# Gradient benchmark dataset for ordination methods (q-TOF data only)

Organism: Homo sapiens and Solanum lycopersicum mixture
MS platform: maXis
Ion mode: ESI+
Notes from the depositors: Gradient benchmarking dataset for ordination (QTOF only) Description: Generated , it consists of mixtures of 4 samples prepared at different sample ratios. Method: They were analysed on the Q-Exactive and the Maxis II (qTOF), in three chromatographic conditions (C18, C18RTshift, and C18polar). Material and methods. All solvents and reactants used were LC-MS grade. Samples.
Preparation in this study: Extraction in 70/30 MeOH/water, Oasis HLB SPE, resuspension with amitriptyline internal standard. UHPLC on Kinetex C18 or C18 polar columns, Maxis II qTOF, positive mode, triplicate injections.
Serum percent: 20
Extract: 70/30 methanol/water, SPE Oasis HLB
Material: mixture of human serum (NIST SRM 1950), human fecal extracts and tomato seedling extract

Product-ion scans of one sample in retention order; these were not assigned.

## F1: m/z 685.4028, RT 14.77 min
119.0841:0.226,135.1173:0.155,161.1286:0.171,195.1006:0.171,211.0916:0.180,321.1744:0.138,321.2472:0.250,322.2422:0.145,323.2532:0.345,385.2739:0.438,402.2708:0.186,623.5040:0.287,625.5392:0.166,682.5236:0.205,683.5227:1.000

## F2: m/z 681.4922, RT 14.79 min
93.0673:0.068,123.0804:0.066,209.0775:0.071,237.1051:0.084,321.2377:0.108,341.2364:0.113,401.2641:1.000,402.2716:0.481,495.2636:0.151,551.3206:0.069,571.4636:0.073,663.4444:0.064

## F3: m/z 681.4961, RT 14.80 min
119.0855:0.026,125.0206:0.068,137.0577:0.029,161.1334:0.021,279.1984:0.021,401.2661:1.000,402.2137:0.022,402.2682:0.264,403.2674:0.061,495.2645:0.074,549.3165:0.038,551.3177:0.029,579.4689:0.022,622.4921:0.024,661.4404:0.022,681.5047:0.705

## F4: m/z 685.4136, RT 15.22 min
181.0826:0.792,181.1628:0.891,249.1030:1.000,286.0583:0.763,373.1467:0.832,401.2571:0.862,683.5596:0.960

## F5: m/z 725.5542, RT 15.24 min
179.0652:0.040,183.0598:0.047,209.0758:0.031,267.1278:0.030,439.2145:0.033,459.3033:0.033,473.2077:0.031,495.2610:0.067,496.2673:0.030,551.3335:0.037,567.3244:0.038,607.3936:0.033,647.4091:0.033,685.4326:1.000,686.4359:0.432,687.4075:0.029,687.4506:0.078,723.5394:0.030

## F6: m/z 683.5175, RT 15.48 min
181.0842:0.073,401.2195:0.071,401.2656:1.000,402.2670:0.111,403.2760:0.373,404.2862:0.205,581.4764:0.093,681.5746:0.078,683.5247:0.997

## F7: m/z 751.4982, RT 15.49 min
121.9488:0.053,221.0739:0.046,237.1087:0.075,401.2668:0.659,402.2625:0.110,403.2820:0.215,683.3793:0.075,683.5224:1.000,684.5287:0.384,685.5349:0.087,709.3735:0.083,710.3705:0.056,711.3851:0.079,712.3837:0.063

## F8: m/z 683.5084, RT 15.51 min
125.0198:0.025,299.2407:0.022,401.1922:0.020,401.2662:1.000,402.2669:0.183,403.2738:0.073,551.3248:0.021,630.3526:0.020

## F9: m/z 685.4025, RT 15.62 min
197.0747:0.279,209.0717:0.320,263.1254:0.296,265.1200:0.333,401.2731:1.000,402.2740:0.276,415.1279:0.293,683.5280:0.613

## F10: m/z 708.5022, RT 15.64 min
179.0758:0.031,439.2064:0.167,440.2307:0.034,495.2650:1.000,496.2625:0.210,497.2687:0.053,551.2228:0.031,551.3289:0.850,552.3295:0.306,553.3453:0.063,607.3906:0.720,608.3887:0.261,609.4008:0.100,663.4575:0.411,664.4551:0.179

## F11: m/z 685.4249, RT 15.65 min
684.5264:0.006,685.2644:0.009,685.4341:1.000,685.5685:0.009

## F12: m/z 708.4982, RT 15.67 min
439.2032:0.249,440.2054:0.085,495.1727:0.023,495.2648:1.000,496.2686:0.228,497.2735:0.056,551.3279:0.891,552.3321:0.373,553.3370:0.081,607.3058:0.028,607.3896:0.882,608.3939:0.311,609.3948:0.069,663.4523:0.526,664.3870:0.022,664.4582:0.154,665.4731:0.037

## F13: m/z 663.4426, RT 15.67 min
175.1373:0.039,363.1764:0.043,383.1407:0.138,439.2011:0.483,440.1994:0.126,495.1804:0.044,495.2656:1.000,496.2675:0.305,497.2802:0.099,551.3276:0.680,552.3384:0.234,607.3360:0.045,607.3929:0.257,608.4010:0.086,663.4460:0.083

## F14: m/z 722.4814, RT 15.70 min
439.2039:0.047,495.2683:0.312,496.2532:0.040,496.2841:0.053,497.2748:0.035,551.3240:0.203,552.3348:0.093,607.3937:0.158,608.3911:0.056,663.4525:0.081,664.4433:0.020,685.4332:1.000,686.4438:0.038

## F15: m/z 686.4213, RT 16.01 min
209.0818:0.700,211.0994:0.746,253.1028:1.000

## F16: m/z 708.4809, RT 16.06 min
134.9770:0.047,383.1274:0.034,439.1991:0.204,440.2045:0.036,495.1776:0.026,495.2630:1.000,496.2668:0.355,497.2744:0.060,551.3278:0.845,552.2515:0.022,552.3277:0.311,553.3371:0.086,607.2824:0.035,607.3872:0.513,608.3904:0.229,609.4022:0.051,610.3937:0.025,663.4520:0.379,664.4610:0.185,665.4749:0.036,706.4668:0.021

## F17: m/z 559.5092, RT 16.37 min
237.1183:0.043,559.5173:1.000

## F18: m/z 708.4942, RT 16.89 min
137.0562:0.072,181.0787:0.099,439.1545:0.054,439.2046:0.358,440.2086:0.085,495.2631:0.865,496.2671:0.217,551.2318:0.056,551.3291:1.000,552.2816:0.081,552.3336:0.309,553.3335:0.066,595.4814:0.084,597.4799:0.076,607.3879:0.547,608.4043:0.317,609.3929:0.054,663.4597:0.323,664.4582:0.164
